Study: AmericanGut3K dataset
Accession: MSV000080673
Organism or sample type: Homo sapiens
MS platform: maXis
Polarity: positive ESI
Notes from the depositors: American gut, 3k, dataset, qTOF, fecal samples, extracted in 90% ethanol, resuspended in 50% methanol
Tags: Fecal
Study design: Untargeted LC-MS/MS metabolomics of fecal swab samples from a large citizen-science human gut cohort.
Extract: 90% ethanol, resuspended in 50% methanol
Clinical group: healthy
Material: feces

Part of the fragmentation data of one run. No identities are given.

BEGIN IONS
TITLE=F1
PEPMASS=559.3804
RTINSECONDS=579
87.041 71
89.056 50
99.077 41
117.082 56
124.084 184
177.117 54
179.995 52
185.889 45
190.906 82
204.110 59
205.142 46
226.069 46
235.131 37
242.286 41
254.085 59
278.276 58
299.165 41
352.795 58
387.092 45
401.353 41
407.316 46
501.267 37
513.330 39
556.368 108
556.455 74
557.366 160
557.464 54
559.381 999
END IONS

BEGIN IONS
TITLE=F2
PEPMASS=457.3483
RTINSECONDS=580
137.002 45
157.075 42
170.961 29
190.897 53
231.024 44
297.866 45
353.225 83
365.177 42
369.216 33
411.368 36
415.234 47
454.341 78
455.195 58
455.306 58
455.337 54
457.342 999
END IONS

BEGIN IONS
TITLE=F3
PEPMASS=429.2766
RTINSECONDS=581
89.058 77
90.981 93
123.083 46
137.055 65
137.095 63
151.146 58
158.106 58
165.057 84
165.090 60
167.072 95
177.780 44
187.147 77
193.088 65
203.100 46
219.140 56
264.098 72
303.288 37
311.295 44
340.892 53
427.145 93
427.303 999
427.408 63
429.278 597
END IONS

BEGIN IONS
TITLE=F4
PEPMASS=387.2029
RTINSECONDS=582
95.086 76
97.095 82
117.091 71
125.019 63
152.155 55
239.129 44
275.129 74
283.262 52
294.825 98
295.186 153
301.266 46
326.995 63
341.189 177
342.195 139
356.391 87
371.234 49
385.257 486
385.291 180
387.199 999
END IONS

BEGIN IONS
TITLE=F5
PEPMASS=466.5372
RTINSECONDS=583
80.948 85
98.983 107
105.068 111
223.169 76
225.040 95
239.148 95
248.112 79
255.016 57
255.233 89
263.230 98
267.169 54
418.889 57
420.860 73
421.302 63
421.358 51
421.411 57
449.845 51
464.527 60
466.533 999
END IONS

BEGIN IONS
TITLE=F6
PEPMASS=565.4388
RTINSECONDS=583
115.063 85
117.090 129
130.068 107
132.102 79
158.967 95
227.195 88
255.117 82
281.298 107
282.279 599
298.273 91
299.308 85
310.313 435
327.336 186
390.255 79
400.160 117
427.236 76
479.321 113
504.548 82
505.288 85
524.891 82
533.722 88
546.528 98
548.537 79
562.334 719
563.331 192
563.382 214
563.510 132
565.447 999
END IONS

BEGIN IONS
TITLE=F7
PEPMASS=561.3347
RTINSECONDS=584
124.086 118
166.089 74
227.074 98
227.177 68
255.227 144
280.235 57
282.279 127
283.052 74
310.309 101
330.026 61
357.112 59
429.264 61
437.237 57
479.268 66
479.320 61
481.331 57
493.012 59
515.320 245
528.319 70
529.372 57
543.028 92
547.382 57
547.528 94
558.391 160
558.929 55
559.133 55
559.378 999
559.516 409
END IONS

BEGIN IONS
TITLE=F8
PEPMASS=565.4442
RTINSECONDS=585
87.043 51
101.097 38
159.136 42
190.903 46
281.288 115
282.284 179
283.831 42
293.083 46
298.921 54
299.302 95
309.335 95
310.309 251
311.312 55
312.316 75
327.341 68
334.169 49
375.248 40
435.377 42
526.984 40
546.152 54
548.530 45
562.330 242
562.509 82
563.304 74
563.374 188
563.530 65
563.639 60
565.447 999
END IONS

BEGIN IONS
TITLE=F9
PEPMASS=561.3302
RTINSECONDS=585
108.041 43
124.042 37
124.085 103
202.107 40
222.143 47
225.126 31
281.290 63
288.728 38
294.229 45
299.307 34
308.199 48
308.310 43
310.310 92
321.900 35
327.340 34
457.270 62
495.302 47
506.502 48
515.283 62
515.321 110
516.323 41
523.035 97
542.430 31
558.376 51
559.381 999
559.518 200
559.648 35
561.325 820
END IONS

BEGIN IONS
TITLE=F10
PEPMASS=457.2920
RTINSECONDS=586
174.109 595
341.122 690
398.964 500
454.410 381
455.205 428
455.277 737
455.343 999
455.509 762
END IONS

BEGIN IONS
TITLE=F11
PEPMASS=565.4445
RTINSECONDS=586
149.134 54
162.907 65
173.106 79
177.090 82
226.958 65
257.233 79
280.262 63
281.293 147
282.280 333
299.308 65
309.311 75
310.309 415
327.332 58
377.788 82
446.279 63
471.327 61
479.317 68
495.295 63
510.306 68
516.884 70
517.333 61
561.331 79
562.326 175
562.392 88
562.493 58
563.330 193
563.379 179
565.448 999
END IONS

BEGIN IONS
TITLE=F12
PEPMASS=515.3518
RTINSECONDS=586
132.101 41
171.142 49
230.139 49
231.244 49
274.278 72
275.107 49
283.261 35
293.122 61
308.837 47
317.265 37
349.953 67
416.015 45
430.346 47
457.336 37
465.492 76
469.163 59
469.316 102
472.481 39
479.328 41
483.218 92
497.347 63
503.294 45
508.469 39
512.504 53
513.355 172
513.457 61
513.510 78
515.354 999
END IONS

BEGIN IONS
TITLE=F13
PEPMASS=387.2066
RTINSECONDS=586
83.086 163
87.041 192
117.957 122
168.138 134
327.890 203
338.351 128
339.355 145
340.168 186
341.190 256
367.144 168
385.252 999
385.291 755
385.333 145
END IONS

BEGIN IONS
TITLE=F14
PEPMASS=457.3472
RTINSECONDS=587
82.943 40
100.985 47
137.005 60
175.077 45
246.110 80
274.921 50
289.142 65
311.187 95
339.134 82
367.092 65
411.267 65
418.996 60
436.990 42
454.262 45
455.331 137
457.343 999
END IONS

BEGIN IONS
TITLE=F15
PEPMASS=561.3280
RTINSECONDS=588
87.044 39
90.974 44
124.087 161
153.163 44
161.128 41
189.142 67
255.238 41
282.279 45
299.304 75
327.352 38
337.143 36
367.163 50
395.241 48
441.339 64
457.275 44
483.280 38
505.278 53
514.343 36
515.321 102
516.330 48
516.507 53
516.879 38
549.978 38
558.366 42
559.311 52
559.383 935
559.515 335
561.324 999
END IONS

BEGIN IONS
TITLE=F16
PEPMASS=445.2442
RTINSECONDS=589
87.038 42
175.118 39
175.136 49
242.283 30
275.947 30
304.982 30
330.246 33
341.187 55
354.228 23
399.230 181
415.224 36
424.352 36
425.667 32
443.253 29
443.298 142
443.332 282
445.240 999
END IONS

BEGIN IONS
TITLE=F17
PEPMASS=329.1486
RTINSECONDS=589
90.979 585
98.983 926
158.929 560
158.962 877
162.902 439
174.990 658
187.087 585
227.112 609
230.134 926
257.185 390
264.968 682
295.221 585
327.202 999
327.264 731
327.374 536
END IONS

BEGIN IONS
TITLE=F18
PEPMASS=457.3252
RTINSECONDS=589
135.059 779
187.035 999
191.903 828
205.000 536
275.114 633
286.993 463
288.945 390
323.257 609
330.103 633
374.182 633
412.221 730
412.273 584
415.232 438
415.361 487
416.988 633
438.330 779
454.341 633
455.330 414
455.370 390
END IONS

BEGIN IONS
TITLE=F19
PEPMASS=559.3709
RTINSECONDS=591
82.031 360
87.045 999
123.039 290
124.089 500
125.055 302
205.105 221
224.982 267
250.993 325
254.823 244
285.139 360
293.239 232
341.162 267
354.226 290
488.340 407
498.029 395
503.277 267
515.281 337
515.323 894
516.312 360
519.277 232
521.226 302
521.513 279
554.579 256
556.362 651
556.409 639
556.558 372
557.387 395
557.517 511
END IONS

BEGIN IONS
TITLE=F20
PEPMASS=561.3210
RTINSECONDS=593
98.984 19
124.090 112
124.997 32
179.106 37
181.051 25
245.223 31
255.158 28
280.250 26
310.301 55
341.194 42
390.974 30
392.786 24
393.992 29
418.686 19
427.264 28
473.263 26
479.315 23
499.376 22
515.325 88
516.314 49
520.973 28
546.526 23
547.512 50
552.342 25
558.384 69
559.380 623
559.518 170
561.325 999
END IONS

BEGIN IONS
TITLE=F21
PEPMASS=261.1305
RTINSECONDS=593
162.105 58
164.065 74
175.057 143
185.993 93
261.130 999
END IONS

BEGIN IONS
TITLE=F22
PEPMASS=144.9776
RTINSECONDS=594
113.028 60
121.964 999
122.050 70
122.963 31
131.961 406
144.977 141
END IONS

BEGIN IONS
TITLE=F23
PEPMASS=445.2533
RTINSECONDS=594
104.991 221
110.031 128
135.118 200
160.110 164
190.993 243
195.122 128
284.180 235
285.123 150
346.921 257
399.257 128
400.234 128
427.217 114
443.296 764
443.330 999
END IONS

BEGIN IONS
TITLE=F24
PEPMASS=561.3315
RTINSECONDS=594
89.057 55
124.090 36
125.087 44
133.079 50
138.907 38
226.947 79
264.269 44
282.260 38
282.286 89
283.274 41
305.170 44
309.319 53
310.304 79
515.319 102
516.969 46
521.047 39
537.881 50
541.562 32
542.864 43
543.450 38
558.444 29
558.567 29
559.014 61
559.121 36
559.383 999
559.517 335
559.627 44
561.330 941
END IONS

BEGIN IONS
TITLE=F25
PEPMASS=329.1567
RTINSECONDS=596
90.974 132
158.967 147
162.049 58
225.110 98
230.137 74
258.278 64
259.126 74
260.946 77
263.883 58
283.156 74
284.806 92
327.205 132
327.252 89
327.369 74
329.155 999
END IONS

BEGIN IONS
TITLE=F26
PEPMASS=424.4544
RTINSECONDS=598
96.111 76
131.028 139
131.089 87
151.084 101
154.082 68
195.119 65
207.097 63
256.259 60
263.192 55
293.126 74
295.051 68
305.165 55
311.138 63
333.073 49
337.164 71
340.961 49
354.111 60
359.035 71
375.978 63
377.327 87
377.990 93
380.325 49
406.329 90
406.431 52
422.236 142
422.347 71
422.431 55
424.450 999
END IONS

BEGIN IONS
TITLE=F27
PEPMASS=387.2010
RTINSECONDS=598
187.013 51
217.925 45
218.916 25
218.982 32
220.952 28
283.143 32
333.157 35
341.196 60
371.222 28
385.002 39
385.259 179
385.379 28
387.197 999
END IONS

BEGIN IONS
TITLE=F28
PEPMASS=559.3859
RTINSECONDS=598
87.048 65
89.060 46
90.977 51
165.095 53
177.111 43
203.115 48
272.199 58
283.255 36
419.227 85
484.498 36
499.373 46
502.244 45
507.350 43
512.344 36
513.433 40
515.173 42
515.304 97
518.323 53
536.860 36
539.360 40
549.203 40
556.226 48
556.375 39
556.418 53
556.435 66
557.252 42
557.334 61
559.380 999
END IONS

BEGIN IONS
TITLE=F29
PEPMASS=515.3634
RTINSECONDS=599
87.047 185
99.085 327
133.084 277
242.278 185
283.271 168
285.262 235
300.281 176
313.153 277
347.007 361
347.135 185
362.989 151
379.819 151
457.354 319
471.311 151
475.003 327
475.241 210
479.348 227
497.007 193
499.535 151
511.974 143
512.379 453
512.511 999
513.513 462
END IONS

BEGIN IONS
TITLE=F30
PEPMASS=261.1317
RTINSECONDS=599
124.084 78
148.088 62
151.853 55
164.105 41
175.060 140
188.076 53
212.859 62
261.133 999
END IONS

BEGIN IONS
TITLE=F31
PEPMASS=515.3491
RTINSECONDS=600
158.963 239
168.916 373
178.111 447
190.898 283
256.262 745
257.267 403
290.941 313
293.266 358
311.134 403
359.205 283
375.194 418
381.168 343
399.125 358
407.168 254
412.283 298
457.331 328
469.311 835
479.332 313
494.132 492
508.802 239
512.336 671
512.443 254
512.472 328
512.511 999
513.247 313
513.407 254
END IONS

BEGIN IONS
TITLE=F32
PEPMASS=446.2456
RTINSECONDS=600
184.976 166
305.092 195
309.203 189
341.193 101
371.219 160
399.237 432
405.026 106
440.790 95
443.277 171
443.342 213
444.157 106
444.229 95
444.336 106
444.739 237
446.245 999
END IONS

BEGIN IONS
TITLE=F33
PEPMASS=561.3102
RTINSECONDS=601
95.086 45
124.086 45
124.135 45
144.098 62
145.084 89
167.005 66
180.102 60
220.210 43
226.938 62
285.271 48
287.704 46
299.279 43
306.811 41
321.171 48
322.220 45
394.956 52
457.295 108
479.353 66
513.396 64
515.324 227
516.322 147
545.696 41
557.525 48
558.390 116
559.151 43
559.285 112
559.382 999
559.514 269
END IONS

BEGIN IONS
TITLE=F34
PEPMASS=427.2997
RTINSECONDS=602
97.097 70
165.068 51
177.095 77
190.900 101
230.220 40
258.880 42
259.081 46
265.139 40
311.835 35
387.003 53
389.196 48
425.220 165
425.291 110
425.359 44
425.445 103
427.300 999
END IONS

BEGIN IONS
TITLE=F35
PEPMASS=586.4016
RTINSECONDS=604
99.079 233
113.094 168
125.987 211
226.825 168
227.190 160
251.116 197
282.279 219
283.253 197
300.307 219
352.798 190
389.290 175
415.356 248
418.984 168
496.407 190
537.085 160
541.277 241
567.139 226
582.892 423
583.247 168
583.379 197
583.429 248
583.568 270
584.306 248
584.476 408
584.533 211
584.573 423
584.716 241
586.406 999
END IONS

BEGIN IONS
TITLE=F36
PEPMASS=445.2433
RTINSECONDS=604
175.135 45
218.918 26
334.245 36
341.179 44
353.236 27
354.230 30
359.177 33
400.233 32
426.987 29
440.956 29
443.226 32
443.295 165
443.333 271
443.391 24
445.238 999
END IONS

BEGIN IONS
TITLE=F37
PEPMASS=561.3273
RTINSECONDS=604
124.082 73
145.079 33
165.094 28
253.139 36
282.278 43
298.972 49
299.149 51
301.165 57
411.917 64
413.001 45
415.245 57
443.145 43
515.029 30
515.302 100
515.346 36
517.132 39
521.007 28
536.356 52
538.370 36
541.308 45
541.385 43
558.469 34
558.513 63
559.129 66
559.381 999
559.517 378
559.800 25
561.324 872
END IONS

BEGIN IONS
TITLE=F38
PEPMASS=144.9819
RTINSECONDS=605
103.951 28
121.965 999
131.960 479
132.951 36
133.958 28
144.980 187
END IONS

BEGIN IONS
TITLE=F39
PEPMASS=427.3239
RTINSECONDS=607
90.975 567
165.092 567
193.092 567
195.100 409
221.226 500
246.221 500
348.940 522
368.181 704
381.245 409
381.324 500
386.981 999
425.161 431
425.308 795
END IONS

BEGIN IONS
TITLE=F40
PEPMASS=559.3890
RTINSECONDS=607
87.044 129
106.962 76
124.084 57
165.097 51
176.067 36
180.114 66
183.063 44
198.082 49
203.127 40
225.062 46
282.277 34
283.262 40
357.182 40
370.211 74
388.363 47
392.073 47
415.236 36
431.779 59
445.928 36
457.281 84
478.966 40
491.942 61
515.320 160
533.377 85
556.380 104
557.356 76
557.480 84
559.381 999
END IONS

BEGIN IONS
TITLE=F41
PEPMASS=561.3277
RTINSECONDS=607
122.063 30
124.090 46
167.097 27
182.959 51
269.944 32
279.228 29
298.967 28
310.311 84
311.295 59
330.843 35
340.053 29
413.292 40
431.362 37
479.328 53
503.283 30
503.344 36
515.318 59
517.320 42
522.908 28
523.460 30
539.996 34
544.977 45
553.776 29
558.372 60
559.286 42
559.380 999
559.518 306
561.324 947
END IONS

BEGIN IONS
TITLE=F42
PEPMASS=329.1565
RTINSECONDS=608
90.976 164
269.242 76
270.101 76
283.148 224
284.152 59
285.139 96
290.957 51
327.053 79
327.376 88
329.154 999
END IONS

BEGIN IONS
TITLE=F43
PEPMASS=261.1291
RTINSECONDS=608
99.047 41
149.093 61
175.061 41
181.984 51
214.124 37
259.180 37
261.130 999
END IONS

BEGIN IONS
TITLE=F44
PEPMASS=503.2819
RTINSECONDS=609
158.055 70
206.796 40
214.138 86
254.213 51
275.697 31
300.156 62
343.030 42
369.229 35
387.248 42
402.241 46
435.244 44
437.215 60
437.237 51
444.192 77
457.280 128
459.214 51
487.380 51
500.393 35
500.487 31
501.212 82
501.298 42
501.340 114
503.281 999
END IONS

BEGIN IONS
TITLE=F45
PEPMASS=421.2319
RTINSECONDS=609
85.036 70
133.078 89
135.001 46
146.983 184
203.039 49
223.110 111
244.078 51
249.145 54
261.126 86
284.817 67
321.136 127
321.398 54
323.149 54
353.271 54
378.324 59
380.960 73
380.997 49
401.186 54
405.001 62
419.163 51
419.284 73
421.228 999
END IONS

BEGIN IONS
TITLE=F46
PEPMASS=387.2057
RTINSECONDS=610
148.929 189
172.989 219
247.088 164
248.001 116
249.073 128
300.118 177
320.238 219
341.189 317
371.216 116
385.189 213
385.255 999
385.296 152
END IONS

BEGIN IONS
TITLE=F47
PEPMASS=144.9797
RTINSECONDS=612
99.964 35
121.965 999
123.961 78
131.961 351
144.982 161
END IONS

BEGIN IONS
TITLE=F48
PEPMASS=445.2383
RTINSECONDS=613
139.073 27
163.002 49
165.090 36
186.010 29
189.055 58
197.119 32
218.919 82
283.150 36
285.130 29
322.208 42
332.969 53
363.146 32
374.821 50
375.023 38
383.228 24
399.231 199
399.266 42
399.696 29
442.352 27
442.967 29
443.289 255
443.328 219
445.242 999
END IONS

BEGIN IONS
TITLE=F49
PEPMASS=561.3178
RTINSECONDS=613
87.045 75
99.078 37
111.034 38
124.088 51
139.067 34
150.133 38
174.145 48
177.092 38
220.844 34
241.102 64
282.275 64
285.259 42
378.409 30
407.345 31
457.273 51
469.320 33
479.330 28
481.206 48
491.017 33
501.042 41
513.341 27
515.320 168
528.311 30
559.231 30
559.261 37
559.377 573
559.520 351
561.323 999
END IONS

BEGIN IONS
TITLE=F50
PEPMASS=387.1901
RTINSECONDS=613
90.976 283
175.958 164
216.921 145
221.033 125
247.218 145
259.133 105
283.148 217
284.156 131
285.072 158
341.185 191
343.098 145
346.993 184
385.255 999
385.294 309
END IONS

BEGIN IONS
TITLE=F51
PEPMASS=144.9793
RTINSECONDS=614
121.965 999
122.967 37
123.967 20
131.961 344
144.980 482
END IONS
